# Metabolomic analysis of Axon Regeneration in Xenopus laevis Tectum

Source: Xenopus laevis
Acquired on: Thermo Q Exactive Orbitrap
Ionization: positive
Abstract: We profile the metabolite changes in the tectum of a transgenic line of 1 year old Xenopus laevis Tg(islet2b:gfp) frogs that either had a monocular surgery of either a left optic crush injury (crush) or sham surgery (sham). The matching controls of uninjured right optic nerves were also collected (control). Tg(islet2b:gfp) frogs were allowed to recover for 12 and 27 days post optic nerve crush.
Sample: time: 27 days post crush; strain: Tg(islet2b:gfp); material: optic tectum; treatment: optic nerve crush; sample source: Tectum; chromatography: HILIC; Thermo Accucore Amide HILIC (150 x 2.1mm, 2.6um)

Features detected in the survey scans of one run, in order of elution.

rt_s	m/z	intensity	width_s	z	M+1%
121	468.3882	8.9e4	9	-	-
121	278.1166	8.8e4	8	-	-
121	174.1485	8.8e4	9	-	-
121	605.3834	8.8e4	8	-	-
121	517.3037	8.8e4	4	-	-
121	834.5757	8.7e4	9	-	-
121	318.2912	8.7e4	13	-	-
121	751.4584	8.6e4	9	-	-
121	547.3231	8.6e4	8	-	-
121	196.1440	8.3e4	4	-	-
121	205.1906	8.3e4	8	-	-
121	475.3018	8.3e4	14	-	-
121	591.3850	8.3e4	9	-	-
121	635.4111	8.3e4	12	-	-
121	347.3127	8.0e4	9	-	-
121	519.3281	8.0e4	12	-	-
121	533.3437	7.9e4	9	-	-
121	330.3147	7.8e4	6	-	-
121	109.0762	7.8e4	6	-	-
121	807.4482	7.7e4	9	-	-
121	851.4738	7.7e4	10	-	-
121	401.2862	7.6e4	5	-	-
121	362.3680	7.5e4	6	-	-
121	730.5285	7.4e4	9	-	-
121	119.0854	7.3e4	12	-	-
121	512.4142	7.3e4	9	-	-
121	614.4817	7.2e4	5	-	-
121	296.2422	7.2e4	5	-	-
121	686.5027	7.2e4	9	-	-
121	394.3514	7.0e4	5	-	-
121	320.2937	7.0e4	10	-	-
121	285.2893	7.0e4	7	-	-
121	91.0544	6.9e4	10	-	-
121	473.3435	6.9e4	9	-	-
121	454.3723	6.8e4	5	-	-
121	899.5308	6.6e4	9	-	-
121	176.1389	6.5e4	6	-	-
121	577.3696	6.5e4	12	-	-
121	636.3784	6.5e4	12	-	-
121	561.3573	6.4e4	13	-	-
